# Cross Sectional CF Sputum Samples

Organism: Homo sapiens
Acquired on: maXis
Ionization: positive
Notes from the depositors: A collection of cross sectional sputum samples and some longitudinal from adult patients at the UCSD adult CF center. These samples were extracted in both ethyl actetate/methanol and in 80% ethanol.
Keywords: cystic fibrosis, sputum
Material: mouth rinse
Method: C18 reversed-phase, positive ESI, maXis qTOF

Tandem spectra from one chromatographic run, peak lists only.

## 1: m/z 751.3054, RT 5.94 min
peaks <- data.frame(mz = c(141.0708, 300.1505, 336.1189, 337.1039, 338.1068, 356.2211, 437.1924, 438.1968, 475.1493, 718.4039),
  relInt = c(0.105, 0.086, 0.093, 0.213, 0.134, 0.086, 1.000, 0.417, 0.086, 0.087))

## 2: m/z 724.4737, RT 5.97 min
peaks <- data.frame(mz = c(135.0025, 155.0060, 205.0468, 310.2711, 364.8044, 437.1940, 438.2003, 439.2005, 502.9971, 602.7796),
  relInt = c(0.175, 0.090, 0.110, 0.143, 0.090, 1.000, 0.366, 0.158, 0.089, 0.081))

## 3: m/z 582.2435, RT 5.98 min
peaks <- data.frame(mz = c(142.9400, 166.1024, 298.9568, 304.2845, 383.4126, 391.2017, 437.1935, 438.1921, 439.1953, 454.1881),
  relInt = c(0.106, 0.109, 0.109, 0.111, 0.106, 0.107, 1.000, 0.379, 0.161, 0.121))

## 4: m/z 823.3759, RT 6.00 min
peaks <- data.frame(mz = c(167.8311, 409.1720, 410.1790, 436.1908, 437.1933, 438.1961, 439.1986, 440.2189, 455.1965, 713.8876),
  relInt = c(0.035, 0.177, 0.121, 0.039, 1.000, 0.369, 0.190, 0.040, 0.036, 0.036))

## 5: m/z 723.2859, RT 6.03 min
peaks <- data.frame(mz = c(129.0536, 184.0694, 307.8099, 311.2724, 337.1038, 338.1004, 339.0065, 409.1787, 437.1930, 453.0276),
  relInt = c(0.158, 0.156, 0.130, 0.138, 1.000, 0.150, 0.138, 0.371, 0.927, 0.146))

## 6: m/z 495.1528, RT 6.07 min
peaks <- data.frame(mz = c(62.0487, 97.0024, 110.0708, 116.9985, 265.0710, 402.9298, 416.4732, 437.1904, 437.2728, 438.1957),
  relInt = c(0.117, 0.102, 0.136, 0.116, 0.141, 0.104, 0.126, 1.000, 0.114, 0.276))

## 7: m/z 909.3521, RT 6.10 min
peaks <- data.frame(mz = c(301.0223, 414.3827, 437.1909, 437.2637, 438.1980, 490.4534, 491.1297, 495.1578, 496.1562, 586.2894),
  relInt = c(0.068, 0.064, 1.000, 0.066, 0.146, 0.068, 0.129, 0.209, 0.090, 0.065))

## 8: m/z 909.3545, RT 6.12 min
peaks <- data.frame(mz = c(311.2565, 437.1920, 438.1924, 439.1996, 491.1383, 495.1491, 497.1432, 498.1542, 499.1656, 509.1327),
  relInt = c(0.039, 1.000, 0.265, 0.055, 0.040, 0.142, 0.082, 0.033, 0.034, 0.033))

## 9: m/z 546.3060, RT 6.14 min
peaks <- data.frame(mz = c(107.0819, 111.0386, 119.0848, 120.0860, 129.1055, 131.1167, 135.0807, 177.0925, 203.0249, 437.1915),
  relInt = c(0.158, 0.132, 1.000, 0.239, 0.130, 0.203, 0.446, 0.134, 0.146, 0.665))

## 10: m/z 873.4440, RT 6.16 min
peaks <- data.frame(mz = c(119.0892, 157.1018, 281.1372, 402.0847, 437.1931, 438.1880, 454.1700, 455.1691, 456.1701, 461.2491),
  relInt = c(0.282, 0.154, 0.154, 0.172, 1.000, 0.296, 0.499, 0.876, 0.452, 0.147))

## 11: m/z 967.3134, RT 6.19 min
peaks <- data.frame(mz = c(222.0875, 280.3312, 317.2527, 416.9890, 431.8050, 437.1908, 438.1963, 439.1999, 549.0886, 552.1408),
  relInt = c(0.075, 0.077, 0.076, 0.079, 0.076, 1.000, 0.231, 0.150, 0.078, 0.078))

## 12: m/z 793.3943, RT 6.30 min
peaks <- data.frame(mz = c(171.0863, 184.0729, 265.2459, 436.2610, 437.1906, 438.1982, 439.1937, 517.1719, 605.5449, 606.5555),
  relInt = c(0.074, 0.223, 0.071, 0.074, 1.000, 0.325, 0.158, 0.082, 0.125, 0.107))

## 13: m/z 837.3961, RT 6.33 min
peaks <- data.frame(mz = c(248.8720, 257.1690, 415.2143, 416.2124, 417.2200, 421.2251, 421.2831, 437.1924, 437.2469, 438.2021),
  relInt = c(0.101, 0.101, 0.243, 0.128, 0.098, 0.135, 0.120, 1.000, 0.117, 0.274))

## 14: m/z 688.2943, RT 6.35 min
peaks <- data.frame(mz = c(89.0849, 259.0917, 272.0883, 272.2960, 303.1229, 357.0243, 436.1903, 437.1922, 438.1954, 595.1066),
  relInt = c(0.051, 0.052, 0.050, 0.115, 0.055, 0.061, 0.052, 1.000, 0.362, 0.058))

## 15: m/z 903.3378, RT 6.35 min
peaks <- data.frame(mz = c(181.0908, 337.0875, 437.1868, 471.1668, 489.1336, 490.1375, 491.1291, 502.6799, 507.1443, 509.1459),
  relInt = c(0.117, 0.117, 0.198, 0.178, 1.000, 0.458, 0.269, 0.113, 0.267, 0.203))

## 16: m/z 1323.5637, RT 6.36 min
peaks <- data.frame(mz = c(315.0081, 358.3439, 437.1949, 438.2000, 495.1508, 496.1575, 497.1487, 904.3268, 905.3329, 911.3507),
  relInt = c(0.120, 0.128, 0.648, 0.148, 1.000, 0.404, 0.454, 0.117, 0.159, 0.126))

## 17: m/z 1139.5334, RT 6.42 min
peaks <- data.frame(mz = c(204.0855, 227.1700, 311.1274, 437.1930, 438.1520, 438.1920, 725.3339, 726.3259, 727.3503, 730.1354),
  relInt = c(0.148, 0.152, 0.131, 1.000, 0.142, 0.518, 0.628, 0.303, 0.192, 0.140))

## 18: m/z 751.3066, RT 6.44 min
peaks <- data.frame(mz = c(136.0772, 184.0736, 254.9327, 260.1967, 289.9003, 337.1037, 338.1086, 392.3460, 437.1918, 438.1981),
  relInt = c(0.128, 0.091, 0.061, 0.066, 0.058, 0.882, 0.163, 0.061, 1.000, 0.391))

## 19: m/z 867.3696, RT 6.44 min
peaks <- data.frame(mz = c(184.0750, 311.1740, 346.0923, 437.1949, 451.2038, 452.2108, 453.1672, 454.1794, 455.1671, 476.1417),
  relInt = c(0.078, 0.082, 0.087, 0.168, 0.293, 0.132, 1.000, 0.217, 0.214, 0.080))

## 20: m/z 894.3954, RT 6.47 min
peaks <- data.frame(mz = c(119.0820, 152.0819, 155.0725, 281.1364, 362.8547, 415.2116, 437.1884, 463.1639, 464.1694, 483.3127),
  relInt = c(0.175, 0.154, 0.139, 0.446, 0.135, 0.226, 1.000, 0.283, 0.205, 0.139))

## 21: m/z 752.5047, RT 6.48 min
peaks <- data.frame(mz = c(184.0724, 335.2141, 337.1054, 338.1111, 338.3024, 339.3069, 437.1947, 437.3203, 438.1950, 439.1963),
  relInt = c(0.051, 0.060, 0.439, 0.185, 0.316, 0.045, 1.000, 0.044, 0.270, 0.071))

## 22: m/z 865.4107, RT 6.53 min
peaks <- data.frame(mz = c(338.1395, 437.1920, 450.2433, 451.1471, 451.2061, 452.1646, 452.2095, 453.1675, 453.2132, 453.2205),
  relInt = c(0.141, 0.451, 0.184, 0.207, 0.825, 0.154, 0.368, 1.000, 0.209, 0.308))

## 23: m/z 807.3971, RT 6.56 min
peaks <- data.frame(mz = c(146.9816, 391.1862, 392.1903, 393.1978, 394.1983, 395.2715, 437.1938, 437.2618, 438.1984, 474.3823),
  relInt = c(0.095, 0.151, 0.183, 0.302, 0.139, 0.091, 1.000, 0.098, 0.367, 0.098))

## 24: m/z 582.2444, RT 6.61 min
peaks <- data.frame(mz = c(150.0639, 167.1005, 172.9767, 189.8073, 303.1178, 435.1658, 437.1944, 438.1911, 438.2524, 439.2008),
  relInt = c(0.102, 0.097, 0.110, 0.108, 0.096, 0.102, 1.000, 0.224, 0.115, 0.104))

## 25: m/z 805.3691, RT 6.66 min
peaks <- data.frame(mz = c(116.9985, 184.0805, 391.2838, 392.1651, 437.1949, 438.1968, 439.2006, 465.8012, 566.1859, 616.3048),
  relInt = c(0.042, 0.064, 0.049, 0.049, 1.000, 0.251, 0.130, 0.050, 0.044, 0.044))

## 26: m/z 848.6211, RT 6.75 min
peaks <- data.frame(mz = c(117.0883, 175.1287, 184.0743, 283.1402, 316.1873, 421.2003, 435.1660, 437.1926, 438.1951, 439.1977),
  relInt = c(0.047, 0.069, 0.309, 0.051, 0.052, 0.061, 0.052, 1.000, 0.229, 0.099))

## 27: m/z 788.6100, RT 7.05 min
peaks <- data.frame(mz = c(179.0105, 184.0730, 184.1049, 185.0761, 332.0121, 419.1872, 603.5354, 605.5486, 606.5585, 788.6173),
  relInt = c(0.095, 1.000, 0.141, 0.094, 0.099, 0.110, 0.093, 0.327, 0.235, 0.102))

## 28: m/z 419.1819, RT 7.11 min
peaks <- data.frame(mz = c(97.0553, 108.0943, 119.0827, 125.0229, 133.0656, 135.0075, 254.1907, 321.1415, 371.2258, 419.1817),
  relInt = c(0.075, 0.101, 0.072, 0.069, 0.088, 0.089, 0.084, 0.139, 0.070, 1.000))

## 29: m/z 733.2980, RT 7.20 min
peaks <- data.frame(mz = c(134.0144, 185.0810, 337.1099, 338.1068, 371.1647, 380.9717, 419.1809, 438.1857, 455.1541, 513.9340),
  relInt = c(0.138, 0.134, 0.142, 0.128, 0.138, 0.132, 1.000, 0.142, 0.128, 0.134))

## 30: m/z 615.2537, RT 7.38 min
peaks <- data.frame(mz = c(121.0648, 227.1244, 231.0604, 301.1441, 337.1027, 337.1930, 338.1087, 338.2671, 358.9760, 484.1344),
  relInt = c(0.139, 0.159, 0.155, 0.166, 1.000, 0.139, 0.289, 0.157, 0.150, 0.146))

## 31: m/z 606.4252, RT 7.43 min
peaks <- data.frame(mz = c(133.0748, 135.0034, 177.1137, 209.1145, 213.1032, 237.0734, 345.2278, 405.9685, 535.9037, 606.4213),
  relInt = c(0.216, 0.206, 0.183, 0.203, 0.180, 0.189, 0.180, 0.186, 0.189, 1.000))

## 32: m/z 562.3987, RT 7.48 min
peaks <- data.frame(mz = c(80.9508, 151.0148, 196.1693, 206.0267, 233.0803, 265.1387, 325.1039, 406.1681, 419.1825, 562.4056),
  relInt = c(0.569, 0.538, 0.508, 0.500, 0.477, 0.446, 0.469, 0.538, 0.569, 1.000))

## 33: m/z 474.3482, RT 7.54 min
peaks <- data.frame(mz = c(135.0010, 164.9333, 175.0323, 176.0701, 231.0182, 251.0499, 279.0708, 305.1647, 310.2768, 474.3448),
  relInt = c(0.272, 0.311, 0.255, 0.238, 0.200, 0.209, 0.238, 0.221, 0.200, 1.000))

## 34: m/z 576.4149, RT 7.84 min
peaks <- data.frame(mz = c(82.0744, 254.0576, 301.1455, 307.8064, 319.1674, 319.3166, 377.6574, 400.0501, 493.7482, 576.4147),
  relInt = c(0.071, 0.061, 0.062, 0.063, 0.083, 0.068, 0.065, 0.061, 0.067, 1.000))

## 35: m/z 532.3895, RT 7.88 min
peaks <- data.frame(mz = c(133.1022, 164.9308, 188.9808, 243.1288, 298.9975, 306.8199, 385.1888, 440.5227, 511.9613, 532.3885),
  relInt = c(0.061, 0.062, 0.065, 0.067, 0.062, 0.071, 0.066, 0.078, 0.061, 1.000))

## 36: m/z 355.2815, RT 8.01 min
peaks <- data.frame(mz = c(81.0707, 128.0661, 130.0580, 133.0677, 171.2031, 220.0919, 270.1436, 299.9055, 337.2039, 355.2822),
  relInt = c(0.098, 0.066, 0.107, 0.081, 0.073, 0.076, 0.075, 0.078, 0.068, 1.000))

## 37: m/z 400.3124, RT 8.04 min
peaks <- data.frame(mz = c(95.0853, 113.0395, 146.0724, 231.0769, 256.1114, 258.0940, 277.1412, 294.7091, 344.3192, 398.2861),
  relInt = c(0.647, 1.000, 0.694, 0.553, 0.612, 0.553, 0.753, 0.612, 0.776, 0.565))

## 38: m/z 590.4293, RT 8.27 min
peaks <- data.frame(mz = c(135.0059, 138.9068, 164.9715, 168.0342, 176.0040, 199.0168, 221.0366, 296.9966, 588.1913, 590.4319),
  relInt = c(0.107, 0.068, 0.101, 0.063, 0.066, 0.070, 0.070, 0.071, 0.068, 1.000))

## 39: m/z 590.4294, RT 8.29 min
peaks <- data.frame(mz = c(116.0199, 146.9579, 177.0472, 210.0493, 217.0999, 317.1316, 337.1091, 375.2654, 581.3651, 590.4340),
  relInt = c(0.150, 0.153, 0.146, 0.150, 0.139, 0.146, 0.216, 0.137, 0.134, 1.000))

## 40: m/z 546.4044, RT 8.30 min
peaks <- data.frame(mz = c(115.9728, 190.0424, 244.0905, 290.1336, 390.9844, 427.3050, 459.5064, 544.0928, 544.6104, 546.4026),
  relInt = c(0.064, 0.057, 0.061, 0.059, 0.057, 0.071, 0.066, 0.072, 0.058, 1.000))

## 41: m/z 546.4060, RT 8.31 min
peaks <- data.frame(mz = c(119.0817, 138.0507, 247.0095, 253.1331, 260.1583, 296.8942, 311.1354, 331.9609, 445.9426, 546.4058),
  relInt = c(0.083, 0.073, 0.074, 0.073, 0.069, 0.067, 0.079, 0.080, 0.066, 1.000))

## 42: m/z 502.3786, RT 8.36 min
peaks <- data.frame(mz = c(105.0693, 133.0816, 140.0761, 143.0349, 282.9330, 328.8786, 331.2224, 339.1820, 401.2038, 502.3792),
  relInt = c(0.047, 0.044, 0.053, 0.048, 0.047, 0.044, 0.052, 0.045, 0.049, 1.000))

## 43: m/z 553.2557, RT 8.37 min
peaks <- data.frame(mz = c(111.0448, 147.0087, 192.1394, 216.0996, 257.8995, 282.0777, 283.2675, 306.9732, 437.1914, 553.2545),
  relInt = c(0.150, 0.172, 0.136, 0.138, 0.129, 0.150, 0.169, 0.129, 0.140, 1.000))

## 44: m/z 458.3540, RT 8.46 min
peaks <- data.frame(mz = c(128.9541, 185.1283, 281.0961, 329.9501, 338.3001, 363.0327, 433.1108, 436.1112, 456.1423, 458.3529),
  relInt = c(0.420, 0.386, 0.689, 0.365, 0.400, 0.476, 0.414, 0.414, 0.407, 1.000))

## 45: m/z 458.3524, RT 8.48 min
peaks <- data.frame(mz = c(118.9981, 133.9706, 134.0166, 185.1258, 236.9815, 290.7372, 325.2693, 328.9257, 437.1210, 458.3582),
  relInt = c(0.253, 0.224, 0.257, 0.253, 0.241, 0.278, 0.249, 0.295, 0.295, 1.000))

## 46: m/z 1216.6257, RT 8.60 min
peaks <- data.frame(mz = c(133.0633, 553.2544, 669.3372, 670.3342, 670.4097, 685.8372, 686.3644, 691.3117, 692.3146, 821.5866),
  relInt = c(0.057, 0.066, 0.408, 0.169, 0.066, 0.062, 0.067, 1.000, 0.159, 0.076))

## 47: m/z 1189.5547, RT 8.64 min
peaks <- data.frame(mz = c(397.1996, 531.2706, 532.2802, 533.2846, 534.2709, 553.2560, 553.3559, 554.2586, 555.2642, 659.2838),
  relInt = c(0.045, 0.076, 0.077, 0.061, 0.023, 1.000, 0.021, 0.399, 0.125, 0.038))

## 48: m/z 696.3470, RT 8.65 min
peaks <- data.frame(mz = c(525.1752, 553.2549, 554.2662, 581.2408, 582.2478, 637.3059, 638.3093, 639.3047, 659.2839, 660.2999),
  relInt = c(0.335, 0.262, 0.278, 0.968, 0.445, 1.000, 0.409, 0.199, 0.602, 0.216))

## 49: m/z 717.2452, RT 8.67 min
peaks <- data.frame(mz = c(125.0021, 184.0722, 184.1102, 185.0771, 352.6992, 480.2935, 638.3159, 659.2923, 660.2902, 717.2479),
  relInt = c(0.188, 1.000, 0.132, 0.259, 0.103, 0.108, 0.109, 0.444, 0.176, 0.122))

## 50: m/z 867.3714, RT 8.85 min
peaks <- data.frame(mz = c(184.0767, 337.1049, 338.1067, 553.2560, 554.2573, 555.2538, 604.5384, 605.5526, 606.5474, 810.5957),
  relInt = c(0.273, 1.000, 0.161, 0.465, 0.346, 0.173, 0.167, 0.187, 0.156, 0.188))

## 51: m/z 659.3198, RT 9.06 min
peaks <- data.frame(mz = c(136.0679, 171.0992, 198.8599, 216.0148, 222.8582, 252.1252, 452.8284, 491.4228, 580.8578, 659.3207),
  relInt = c(0.109, 0.101, 0.105, 0.107, 0.103, 0.109, 0.103, 0.103, 0.101, 1.000))

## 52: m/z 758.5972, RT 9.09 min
peaks <- data.frame(mz = c(184.0734, 185.0796, 212.2043, 286.8384, 304.7932, 339.2859, 341.3857, 352.9005, 379.8778, 442.3604),
  relInt = c(1.000, 0.100, 0.102, 0.105, 0.095, 0.312, 0.118, 0.097, 0.115, 0.115))

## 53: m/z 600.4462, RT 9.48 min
peaks <- data.frame(mz = c(87.0440, 107.0508, 177.0889, 190.9285, 216.9474, 221.1251, 260.0905, 282.0805, 544.8021, 570.3880),
  relInt = c(0.147, 0.154, 1.000, 0.139, 0.108, 0.139, 0.145, 0.113, 0.128, 0.137))

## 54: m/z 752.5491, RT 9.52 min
peaks <- data.frame(mz = c(124.1129, 146.9813, 184.0713, 184.1065, 192.0012, 339.2827, 410.0227, 551.5320, 748.5058, 752.5601),
  relInt = c(0.127, 0.117, 1.000, 0.141, 0.125, 0.244, 0.112, 0.130, 0.132, 0.112))

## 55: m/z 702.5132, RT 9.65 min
peaks <- data.frame(mz = c(133.0662, 177.0924, 178.0961, 184.0706, 192.7789, 196.8631, 221.1130, 242.8466, 338.8045, 559.5177),
  relInt = c(0.389, 1.000, 0.267, 0.138, 0.136, 0.145, 0.134, 0.150, 0.150, 0.159))

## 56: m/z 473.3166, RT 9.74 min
peaks <- data.frame(mz = c(248.9627, 249.0670, 249.1046, 305.1303, 306.1317, 361.1914, 362.1961, 363.1960, 417.2583, 418.2592),
  relInt = c(0.080, 0.408, 0.115, 0.727, 0.213, 1.000, 0.301, 0.092, 0.174, 0.113))

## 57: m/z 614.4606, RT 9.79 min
peaks <- data.frame(mz = c(133.0641, 134.0673, 176.9735, 177.0915, 178.1231, 179.0959, 221.1139, 274.8860, 284.3193, 406.8260),
  relInt = c(0.305, 0.117, 0.156, 1.000, 0.101, 0.117, 0.101, 0.102, 0.101, 0.099))

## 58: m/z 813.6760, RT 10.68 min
peaks <- data.frame(mz = c(107.0899, 138.8434, 184.0733, 185.0767, 207.9937, 214.1603, 308.8144, 352.8888, 525.8305, 605.5334),
  relInt = c(0.129, 0.093, 1.000, 0.171, 0.096, 0.119, 0.091, 0.099, 0.092, 0.114))

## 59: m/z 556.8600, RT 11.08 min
peaks <- data.frame(mz = c(90.9748, 134.0234, 158.9633, 177.1267, 184.8849, 216.9196, 242.8498, 273.1218, 287.0707, 295.9356),
  relInt = c(0.543, 0.621, 0.715, 0.552, 0.689, 0.586, 1.000, 0.535, 0.655, 0.595))

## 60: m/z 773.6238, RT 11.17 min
peaks <- data.frame(mz = c(147.9961, 184.0731, 206.8981, 209.0827, 218.9200, 219.9211, 226.9579, 242.8562, 403.9041, 420.9355),
  relInt = c(0.106, 1.000, 0.102, 0.102, 0.133, 0.104, 0.124, 0.111, 0.104, 0.107))

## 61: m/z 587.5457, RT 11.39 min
peaks <- data.frame(mz = c(111.1222, 135.0024, 208.8898, 216.9247, 226.9481, 257.1559, 282.3511, 333.0515, 457.8842, 587.5469),
  relInt = c(0.145, 0.113, 0.150, 0.230, 0.133, 0.150, 0.128, 0.118, 0.123, 1.000))

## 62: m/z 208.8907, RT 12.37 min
peaks <- data.frame(mz = c(93.0439, 124.0838, 133.0773, 137.0950, 148.0877, 150.0657, 150.1042, 151.0916, 152.0969, 166.1261),
  relInt = c(0.115, 0.128, 0.109, 0.117, 0.126, 1.000, 0.119, 0.130, 0.109, 0.146))

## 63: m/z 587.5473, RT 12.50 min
peaks <- data.frame(mz = c(97.1022, 107.9682, 135.0032, 163.0038, 171.0497, 208.8899, 216.9205, 226.9451, 356.9863, 587.5474),
  relInt = c(0.185, 0.183, 0.242, 0.157, 0.148, 0.157, 0.225, 0.228, 0.160, 1.000))

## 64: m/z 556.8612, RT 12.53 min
peaks <- data.frame(mz = c(82.0851, 134.0187, 192.0868, 206.1266, 216.9232, 226.9519, 420.8842, 422.8786, 431.8661, 554.4280),
  relInt = c(0.239, 0.253, 0.235, 0.270, 0.523, 1.000, 0.260, 0.340, 0.260, 0.333))

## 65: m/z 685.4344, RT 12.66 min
peaks <- data.frame(mz = c(133.0840, 163.0018, 216.9204, 381.1968, 484.1134, 496.2713, 497.2841, 608.3952, 609.3948, 685.4340),
  relInt = c(0.069, 0.051, 0.068, 0.053, 0.056, 0.111, 0.068, 0.079, 0.077, 1.000))

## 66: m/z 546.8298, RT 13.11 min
peaks <- data.frame(mz = c(64.9936, 96.9297, 135.0020, 147.0106, 176.0677, 195.9668, 206.8945, 216.9184, 216.9647, 218.9134),
  relInt = c(0.360, 0.384, 0.698, 0.372, 0.616, 0.360, 0.424, 1.000, 0.424, 0.407))

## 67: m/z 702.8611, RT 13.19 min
peaks <- data.frame(mz = c(158.9659, 184.0777, 184.8877, 208.8930, 216.9244, 226.9527, 359.8619, 362.9256, 455.9217, 496.0387),
  relInt = c(0.194, 0.118, 0.116, 0.138, 0.260, 1.000, 0.122, 0.198, 0.144, 0.122))

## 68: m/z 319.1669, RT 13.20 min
peaks <- data.frame(mz = c(156.8974, 212.1041, 213.1134, 214.1196, 236.1067, 237.1138, 238.1089, 261.1134, 278.1380, 319.1657),
  relInt = c(0.077, 0.097, 0.432, 0.083, 0.181, 0.150, 0.093, 0.096, 0.214, 1.000))
